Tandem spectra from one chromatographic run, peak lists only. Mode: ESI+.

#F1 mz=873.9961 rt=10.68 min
240.2466 <29>
252.2670 <61>
551.4949 <33>
552.5221 <74>
573.4786 <158>
574.4740 <30>
574.5021 <291>
574.5933 <689>
574.6365 <45>
575.5033 <630>
576.5060 <999>
576.5395 <56>
576.6050 <143>
577.5149 <326>
578.5202 <170>
599.4944 <290>
599.5160 <42>
600.5037 <838>
600.5986 <127>
600.6253 <35>
601.5096 <38>
601.5245 <138>
602.5229 <219>
603.5238 <69>
604.5234 <46>
856.7467 <351>
856.7738 <184>
856.8401 <250>
856.8564 <83>

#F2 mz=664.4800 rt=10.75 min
175.1480 <25>
277.2124 <32>
287.2783 <48>
367.3273 <27>
369.3514 <999>
377.2623 <37>
552.3398 <22>
608.4016 <70>
611.4113 <47>
629.4236 <104>
629.5521 <107>
646.6435 <36>
647.3947 <21>
647.4233 <48>
647.5367 <148>
647.5648 <72>
664.4792 <86>

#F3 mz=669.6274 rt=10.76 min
147.1170 <22>
162.1363 <21>
369.3521 <234>
370.3555 <799>
371.3593 <999>
372.3617 <433>
669.6271 <600>

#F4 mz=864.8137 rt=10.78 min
551.5028 <35>
563.5017 <117>
565.5192 <361>
577.5193 <302>
579.5352 <43>
591.5350 <391>
593.5477 <10>
605.5491 <64>
847.7805 <9>
864.8013 <999>

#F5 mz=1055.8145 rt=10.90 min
116.9681 <41>
195.0362 <968>
355.0716 <26>
871.7723 <45>
1038.0055 <44>
1055.8176 <999>

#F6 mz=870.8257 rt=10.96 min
579.5333 <18>
580.5352 <128>
581.5396 <326>
582.5438 <437>
583.5474 <246>
870.8290 <999>

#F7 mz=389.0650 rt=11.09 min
116.9685 <282>
134.9786 <38>
195.0366 <999>
371.0552 <186>
389.0661 <66>

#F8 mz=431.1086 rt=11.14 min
116.9687 <129>
134.9789 <28>
195.0364 <639>
237.0829 <999>
431.1106 <87>

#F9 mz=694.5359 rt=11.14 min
327.2894 <20>
369.3506 <270>
397.3849 <108>
407.2574 <33>
579.5326 <999>
659.4488 <46>
659.4691 <29>
677.4359 <35>
677.4573 <25>
694.5393 <124>

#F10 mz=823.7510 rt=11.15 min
266.2570 <10>
369.3514 <49>
369.3683 <27>
383.3606 <12>
383.3729 <47>
521.4469 <22>
522.4513 <14>
523.4620 <153>
524.4657 <86>
524.4915 <64>
536.4921 <33>
549.4824 <138>
549.4980 <63>
550.4923 <439>
551.4971 <80>
552.5074 <131>
564.4882 <15>
577.5208 <122>
578.5141 <158>
578.5378 <103>
640.6555 <24>
763.5350 <44>
763.5818 <44>
823.7531 <999>

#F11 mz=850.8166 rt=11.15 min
549.4892 <39>
551.5008 <548>
576.5049 <21>
577.5175 <999>

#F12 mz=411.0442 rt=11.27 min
116.9692 <38>
149.0224 <26>
195.0357 <209>
217.0178 <999>
411.0469 <271>

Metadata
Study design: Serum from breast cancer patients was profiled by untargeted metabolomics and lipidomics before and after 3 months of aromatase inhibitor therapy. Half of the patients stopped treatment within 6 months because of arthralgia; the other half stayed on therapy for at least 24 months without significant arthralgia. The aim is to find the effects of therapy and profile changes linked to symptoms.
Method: positive mode
Run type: pooled QC
Project: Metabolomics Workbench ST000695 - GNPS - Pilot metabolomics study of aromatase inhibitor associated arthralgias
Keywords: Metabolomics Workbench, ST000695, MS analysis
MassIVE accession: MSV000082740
